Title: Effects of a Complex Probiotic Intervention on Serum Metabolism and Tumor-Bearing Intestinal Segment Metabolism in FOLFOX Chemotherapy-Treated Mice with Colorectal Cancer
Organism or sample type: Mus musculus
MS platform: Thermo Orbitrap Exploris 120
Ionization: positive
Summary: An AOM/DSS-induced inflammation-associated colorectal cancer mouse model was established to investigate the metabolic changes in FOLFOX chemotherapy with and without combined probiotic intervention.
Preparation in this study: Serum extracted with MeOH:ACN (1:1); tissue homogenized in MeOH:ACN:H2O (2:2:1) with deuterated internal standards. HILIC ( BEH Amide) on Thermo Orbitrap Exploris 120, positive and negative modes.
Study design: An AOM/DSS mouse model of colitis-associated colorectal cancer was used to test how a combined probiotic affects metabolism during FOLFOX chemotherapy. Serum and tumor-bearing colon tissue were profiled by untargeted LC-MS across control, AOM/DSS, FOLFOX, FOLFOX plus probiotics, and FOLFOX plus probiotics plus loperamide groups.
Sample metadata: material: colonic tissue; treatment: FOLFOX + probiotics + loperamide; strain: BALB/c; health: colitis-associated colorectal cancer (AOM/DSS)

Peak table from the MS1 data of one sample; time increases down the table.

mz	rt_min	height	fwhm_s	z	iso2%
287.117	2.94	2.9e5	3	-	-
357.213	2.94	2.6e5	5	-	-
246.145	2.95	1.5e6	3	-	-
134.117	2.95	1.1e6	3	-	-
274.049	2.95	1.0e6	5	-	-
313.058	2.95	7.5e5	3	-	-
85.028	2.95	6.5e5	2	-	-
268.127	2.95	6.4e5	3	-	-
318.177	2.95	4.2e5	3	-	-
284.100	2.95	3.8e5	3	-	-
175.108	2.95	3.3e5	3	-	-
100.112	2.95	2.9e5	4	-	-
217.118	2.95	2.4e5	3	-	-
200.103	2.95	2.2e5	3	-	-
214.039	2.97	2.5e6	3	-	-
198.061	2.97	2.1e6	3	-	-
239.087	2.97	1.2e6	3	-	-
145.049	2.97	1.2e6	3	-	-
226.105	2.97	1.1e6	3	-	-
255.065	2.97	1.0e6	3	-	-
329.032	2.97	9.1e5	4	-	-
371.151	2.97	8.7e5	2	-	-
117.068	2.97	7.9e5	3	-	-
406.139	2.97	5.5e5	3	-	-
143.035	2.97	2.5e5	8	-	-
387.125	2.98	1.9e6	3	-	-
112.087	2.98	1.8e6	4	-	-
75.055	2.98	4.6e5	5	-	-
184.090	2.98	3.7e5	3	-	-
206.077	2.98	3.0e5	3	-	-
290.182	2.98	3.0e5	3	-	-
237.181	2.98	2.8e5	3	-	-
160.901	2.99	2.5e6	3	-	-
201.934	2.99	7.8e5	5	-	-
174.123	2.99	4.9e5	3	-	-
78.956	2.99	3.1e5	2	-	-
331.209	2.99	2.5e5	5	-	-
278.951	3.00	2.7e6	3	1	24
294.929	3.00	1.9e6	3	-	-
232.842	3.00	1.9e6	2	-	-
316.785	3.00	1.7e6	2	-	-
193.980	3.00	1.6e6	2	-	-
183.005	3.00	1.1e6	4	-	-
139.914	3.00	1.1e6	9	-	-
203.175	3.00	1.1e6	3	-	-
279.110	3.00	5.5e5	3	-	-
350.896	3.00	4.7e5	2	-	-
196.952	3.00	4.7e5	3	-	-
120.966	3.00	3.9e5	8	-	-
164.128	3.00	3.3e5	7	-	-
300.120	3.00	3.2e5	4	-	-
340.056	3.01	3.0e6	3	-	-
387.936	3.01	2.6e6	3	-	-
218.943	3.01	2.2e6	6	-	-
376.929	3.01	2.1e6	6	1	38
289.959	3.01	1.8e6	3	-	-
156.042	3.01	1.7e6	3	-	-
392.906	3.01	1.5e6	5	-	-
140.047	3.01	1.3e6	6	-	-
485.913	3.01	1.1e6	3	-	-
438.033	3.01	9.3e5	3	-	-
193.998	3.01	8.2e5	4	-	-
490.883	3.01	7.5e5	5	-	-
274.909	3.01	5.8e5	7	-	-
356.855	3.01	5.3e5	5	-	-
454.832	3.01	5.1e5	5	-	-
193.961	3.01	3.9e5	5	-	-
389.951	3.01	3.6e5	3	-	-
394.904	3.01	3.4e5	6	-	-
375.803	3.01	2.8e5	6	-	-
152.935	3.01	2.5e5	5	-	-
150.919	3.01	2.3e5	7	-	-
414.897	3.02	2.1e6	4	-	-
512.874	3.02	1.4e6	4	-	-
122.924	3.02	1.1e6	5	-	-
474.906	3.02	9.2e5	5	1	37
583.890	3.02	7.7e5	3	-	-
237.892	3.02	7.0e5	5	-	-
416.895	3.02	6.4e5	4	-	-
94.931	3.02	6.3e5	3	-	-
194.905	3.02	6.0e5	5	-	-
335.868	3.02	5.6e5	4	-	-
610.719	3.02	5.6e5	3	-	-
572.882	3.02	5.6e5	5	-	-
833.692	3.02	5.5e5	3	-	-
112.896	3.02	5.4e5	5	-	-
787.685	3.02	5.1e5	3	-	-
514.871	3.02	4.8e5	3	-	-
735.716	3.02	4.7e5	3	-	-
614.811	3.02	4.6e5	4	-	-
650.787	3.02	4.1e5	3	-	-
552.809	3.02	3.7e5	5	-	-
710.790	3.02	3.6e5	3	-	-
769.695	3.02	3.4e5	4	-	-
362.904	3.02	3.4e5	3	-	-
473.783	3.02	3.0e5	5	-	-
574.881	3.02	2.9e5	5	-	-
77.928	3.02	2.9e5	5	-	-
222.899	3.02	2.4e5	3	-	-
176.891	3.02	2.4e5	7	-	-
